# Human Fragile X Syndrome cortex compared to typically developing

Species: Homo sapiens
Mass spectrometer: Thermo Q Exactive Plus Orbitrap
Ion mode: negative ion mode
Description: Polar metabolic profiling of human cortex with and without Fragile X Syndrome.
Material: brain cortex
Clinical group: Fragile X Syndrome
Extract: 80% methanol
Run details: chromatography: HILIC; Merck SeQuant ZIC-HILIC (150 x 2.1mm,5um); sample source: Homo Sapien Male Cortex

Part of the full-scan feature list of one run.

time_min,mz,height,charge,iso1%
5.99,109.039,1.3e5,-,-
5.99,132.056,1.1e5,-,-
5.99,83.024,1.1e5,-,-
5.99,412.111,8.5e4,-,-
5.99,482.097,6.5e4,1,22
5.99,82.040,4.1e4,-,-
5.99,277.011,3.7e4,-,-
5.99,213.143,3.2e4,-,-
5.99,86.023,3.2e4,-,-
5.99,250.059,3.1e4,-,-
6.01,155.082,2.0e5,-,-
6.01,283.068,1.9e5,-,-
6.01,100.039,6.7e4,-,-
6.01,493.146,6.3e4,-,-
6.01,123.055,3.5e4,-,-
6.01,303.056,3.3e4,-,-
6.01,377.049,3.3e4,-,-
6.01,421.076,3.1e4,-,-
6.04,193.036,2.0e5,-,-
6.04,177.033,1.5e5,-,-
6.04,256.094,1.1e5,-,-
6.04,476.182,5.3e4,-,-
6.04,74.992,4.3e4,-,-
6.04,414.171,3.7e4,-,-
6.04,296.007,3.6e4,-,-
6.04,414.127,3.0e4,-,-
6.04,215.067,3.0e4,-,-
6.04,225.064,1.3e5,-,-
6.04,429.153,4.1e4,1,20
6.06,82.028,3.1e5,-,-
6.06,159.077,1.6e5,-,-
6.06,147.048,1.5e5,-,-
6.06,194.029,1.5e5,-,-
6.06,85.028,1.2e5,-,-
6.06,365.999,1.0e5,1,19
6.06,127.022,7.1e4,-,-
6.06,157.050,4.9e4,-,-
6.06,385.075,4.8e4,-,-
6.06,317.996,3.2e4,-,-
6.06,194.905,3.1e4,-,-
6.06,305.081,3.1e4,-,-
6.06,366.050,2.4e5,1,16
6.06,418.106,3.0e4,-,-
6.08,126.986,2.7e5,-,-
6.08,79.956,1.7e5,-,-
6.08,112.987,3.9e4,-,-
6.08,383.077,3.8e4,-,-
6.08,330.997,3.7e4,-,-
6.08,318.047,3.7e4,-,-
6.08,124.039,3.1e4,-,-
6.08,393.073,3.0e4,-,-
6.11,336.057,2.7e5,1,12
6.11,74.023,2.6e5,-,-
6.11,121.049,1.5e5,-,-
6.11,274.074,8.9e4,-,-
6.11,267.098,6.6e4,1,20
6.11,167.057,4.7e4,-,-
6.11,140.985,4.5e4,-,-
6.11,137.071,4.4e4,-,-
6.11,173.117,4.3e4,-,-
6.11,359.053,3.4e4,-,-
6.11,154.061,3.2e4,-,-
6.11,349.058,3.0e4,-,-
6.11,413.124,9.9e4,-,-
6.11,407.057,5.1e4,-,-
6.11,466.150,4.3e4,1,31
6.13,84.044,9.8e4,-,-
6.13,302.069,8.1e4,-,-
6.13,104.034,5.0e4,-,-
6.14,338.073,1.5e5,-,-
6.14,365.120,5.1e4,-,-
6.16,214.015,6.1e4,-,-
6.16,367.136,3.8e4,-,-
6.16,325.071,3.0e4,-,-
6.16,361.069,2.9e4,-,-
6.16,340.014,6.8e4,-,-
6.18,116.034,2.2e5,-,-
6.18,98.023,1.5e5,-,-
6.18,148.062,4.2e4,-,-
6.18,98.035,3.2e4,-,-
6.18,70.028,3.2e4,-,-
6.21,106.980,3.0e5,-,-
6.21,124.985,1.2e5,-,-
6.21,96.976,7.4e4,-,-
6.21,243.081,5.2e4,-,-
6.21,292.011,4.6e4,-,-
6.21,307.084,4.0e4,-,-
6.21,125.005,3.4e4,-,-
6.23,247.063,2.6e5,-,-
6.23,246.067,6.4e4,-,-
6.23,123.901,6.0e4,-,-
6.23,225.024,5.6e4,-,-
6.23,283.078,4.6e4,-,-
6.23,294.027,3.7e4,-,-
6.23,132.867,3.6e4,-,-
6.23,103.998,3.3e4,-,-
6.25,317.018,2.7e5,-,-
6.25,124.986,1.4e5,-,-
6.25,399.108,1.1e5,-,-
6.25,174.016,9.5e4,-,-
6.25,203.067,9.2e4,-,-
6.25,124.975,5.9e4,-,-
6.25,137.035,4.7e4,-,-
6.25,110.035,4.2e4,-,-
6.25,315.003,3.8e4,-,-
6.25,336.079,3.4e4,-,-
6.25,163.006,3.2e4,-,-
6.28,185.021,2.5e5,-,-
6.28,147.048,9.3e4,-,-
6.28,264.060,4.3e4,-,-
6.28,253.019,3.9e4,-,-
6.28,273.109,3.0e4,-,-
6.28,96.984,3.0e4,-,-
6.28,272.972,2.3e5,-,-
6.30,125.990,1.9e5,-,-
6.30,346.081,1.9e5,-,-
6.30,71.012,1.2e5,-,-
6.30,155.045,1.0e5,-,-
6.30,126.904,9.6e4,-,-
6.30,96.976,6.4e4,-,-
6.30,144.957,5.5e4,-,-
6.30,315.039,5.3e4,-,-
6.30,293.114,4.7e4,-,-
6.30,182.988,3.1e4,-,-
6.33,122.975,7.6e4,-,-
6.33,146.972,6.2e4,-,-
6.33,96.044,3.1e4,-,-
6.33,306.943,3.0e4,-,-
6.35,106.040,2.0e5,-,-
6.35,124.994,2.0e5,-,-
6.35,124.995,1.6e5,-,-
6.35,107.035,1.0e5,-,-
6.35,376.934,7.7e4,-,-
6.35,124.983,6.3e4,-,-
6.35,201.124,5.5e4,-,-
6.35,83.024,3.6e4,-,-
6.35,82.040,3.1e4,-,-
6.35,202.968,3.0e4,-,-
6.37,126.994,2.0e5,-,-
6.37,185.092,1.1e5,-,-
6.37,158.045,9.9e4,-,-
6.37,223.028,6.6e4,-,-
6.37,127.075,4.9e4,-,-
6.37,168.049,4.0e4,-,-
6.37,286.189,3.5e4,-,-
6.37,74.989,3.1e4,-,-
6.38,369.061,1.9e5,-,-
6.40,184.004,3.5e4,-,-
6.40,391.043,3.4e4,-,-
6.42,89.020,1.1e5,-,-
6.42,151.017,6.1e4,-,-
6.42,185.042,4.5e4,-,-
6.42,146.081,3.8e4,-,-
6.42,183.040,3.2e4,-,-
6.45,265.044,6.3e4,1,18
6.45,359.077,6.1e4,1,9
6.45,326.088,2.0e5,-,-
6.45,299.007,4.6e4,-,-
6.47,153.029,3.3e5,1,7
6.47,171.065,5.9e4,-,-
6.47,168.077,5.6e4,-,-
6.47,93.016,4.4e4,-,-
6.47,150.055,3.7e4,-,-
6.47,151.038,3.6e4,-,-
6.47,194.939,3.2e4,-,-
6.49,165.076,2.1e5,-,-
6.49,189.087,1.8e5,-,-
6.49,151.018,1.4e5,-,-
6.49,171.040,1.1e5,-,-
6.49,77.968,6.5e4,-,-
6.49,258.182,6.5e4,-,-
6.49,365.999,5.6e4,1,21
6.49,89.032,4.2e4,-,-
6.49,128.070,3.6e4,-,-
6.49,785.153,3.1e4,-,-
6.52,417.078,8.7e4,-,-
6.52,151.046,6.8e4,-,-
6.52,345.071,3.1e4,-,-
6.52,391.571,3.3e4,2,46
6.54,784.151,8.8e4,-,-
6.54,233.078,8.1e4,-,-
6.54,150.964,6.9e4,-,-
6.54,143.045,6.2e4,-,-
6.54,327.092,3.5e4,1,15
6.54,236.004,3.1e4,-,-
6.57,151.019,2.7e5,-,-
6.57,366.050,1.3e5,-,-
6.57,140.071,7.5e4,-,-
6.57,151.084,6.2e4,-,-
6.57,292.086,5.8e4,-,-
6.57,258.921,4.5e4,-,-
6.57,191.005,4.1e4,-,-
6.57,207.044,3.8e4,-,-
6.57,329.147,3.2e4,-,-
6.57,117.068,3.1e4,-,-
6.57,161.008,3.0e4,-,-
6.57,174.011,3.0e4,-,-
6.59,344.067,2.2e5,-,-
6.59,147.029,1.4e5,-,-
6.59,215.103,1.1e5,-,-
